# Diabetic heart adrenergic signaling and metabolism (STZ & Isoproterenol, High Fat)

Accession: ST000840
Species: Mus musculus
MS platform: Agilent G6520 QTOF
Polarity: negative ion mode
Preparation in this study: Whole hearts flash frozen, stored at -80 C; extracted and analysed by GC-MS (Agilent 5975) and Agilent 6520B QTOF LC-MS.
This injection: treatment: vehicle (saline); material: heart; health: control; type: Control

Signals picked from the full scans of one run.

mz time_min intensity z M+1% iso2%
140.004 16.30 6.6e3 - - -
208.925 18.02 5.1e3 - - -
425.065 18.20 8.6e3 1 21 13
252.043 18.24 7.6e3 - - -
318.064 18.42 1.9e4 1 16 -
232.914 18.47 2.1e4 - - -
124.001 18.57 1.7e4 1 4 5
286.900 18.57 7.6e3 - - -
224.013 18.59 4.8e4 1 8 7
188.047 18.67 5.3e3 - - -
613.118 18.73 5.2e3 1 24 -
174.032 18.78 6.2e4 1 13 2
130.044 18.78 1.3e4 - - -
606.053 18.83 2.6e4 1 22 6
607.054 18.83 5.7e3 1 27 5
399.084 18.90 5.7e4 1 15 7
147.022 18.90 2.4e4 - - -
129.012 18.92 9.5e3 - - -
187.088 18.98 8.7e3 1 11 -
135.022 19.02 1.8e4 1 7 72
308.979 19.02 5.7e3 1 20 -
133.007 19.03 1.9e5 1 5 -
275.010 19.03 6.4e4 1 10 4
71.010 19.03 1.6e4 1 4 -
274.013 19.03 1.5e4 - - -
279.023 19.03 7.9e3 - - -
119.024 19.03 7.8e3 - - -
114.997 19.05 6.9e4 1 6 -
314.953 19.05 7.8e3 - - -
236.977 19.12 1.3e4 1 13 -
582.041 19.22 5.1e3 1 22 -
560.060 19.23 3.9e4 1 21 5
338.052 19.25 1.4e4 - - -
96.964 19.32 1.6e4 - - -
138.972 19.32 1.0e4 - - -
384.952 19.32 9.2e3 1 20 -
459.014 19.32 9.0e3 1 14 -
270.955 19.32 6.0e3 1 11 -
306.977 19.32 4.6e3 1 15 -
401.010 19.35 1.6e4 - - -
170.998 19.38 8.5e4 1 5 -
326.948 19.38 1.6e4 1 17 11
343.006 19.38 1.3e4 - - -
212.952 19.38 5.2e3 - - -
248.972 19.38 5.1e3 - - -
784.123 19.43 2.7e4 1 36 10
265.031 19.43 1.4e4 - - -
289.020 19.46 8.6e3 - - -
489.024 19.48 5.0e3 1 13 -
229.001 19.50 7.2e4 1 7 -
259.011 19.50 5.5e4 1 7 3
357.075 19.50 2.9e4 1 14 8
210.991 19.50 8.5e3 - - -
382.085 19.55 2.9e4 1 18 4
322.031 19.68 4.8e3 - - -
323.015 19.71 2.9e4 1 12 4
304.048 19.71 6.9e3 - - -
611.123 19.73 1.6e5 1 24 14
633.104 19.73 1.8e4 1 29 17
305.056 19.73 1.2e4 2 26 -
649.077 19.73 8.2e3 1 30 24
306.062 19.75 9.4e3 1 17 -
288.935 19.80 8.0e3 - - -
208.924 19.86 4.8e3 - - -
232.914 19.91 2.1e4 - - -
286.900 19.93 7.1e3 - - -
154.939 19.93 5.8e3 - - -
172.949 19.95 1.0e4 - - -
368.023 20.06 1.4e4 1 10 4
403.998 20.06 7.0e3 1 13 88
383.996 20.06 5.5e3 - - -
361.060 20.08 3.0e4 - - -
715.076 20.08 4.8e3 1 29 -
346.042 20.09 3.3e5 1 13 2
693.095 20.09 2.2e4 1 26 7
501.991 20.09 1.3e4 1 23 -
424.016 20.09 1.3e4 1 19 -
134.040 20.09 5.5e3 1 11 -
708.112 20.09 4.6e3 1 15 -
558.044 20.13 2.0e4 1 19 7
444.015 20.14 2.6e4 1 15 -
465.996 20.14 8.1e3 - - -
503.981 20.14 5.3e3 1 27 8
112.931 20.19 3.4e4 - - -
176.927 20.31 9.2e3 - - -
236.892 20.34 1.6e4 - - -
216.918 20.34 1.3e4 - - -
254.902 20.34 8.9e3 - - -
334.864 20.34 5.4e3 1 9 -
198.908 20.36 7.8e3 - - -
78.954 20.36 4.6e3 - - -
314.873 20.39 9.4e3 - - -
174.938 20.46 1.2e4 - - -
296.858 20.48 7.2e3 - - -
312.879 20.72 9.6e3 - - -
252.913 20.72 5.6e3 - - -
294.869 20.74 6.5e3 1 20 -
234.903 20.76 1.6e4 - - -
232.914 21.26 2.3e4 - - -
286.900 21.26 7.7e3 1 20 -
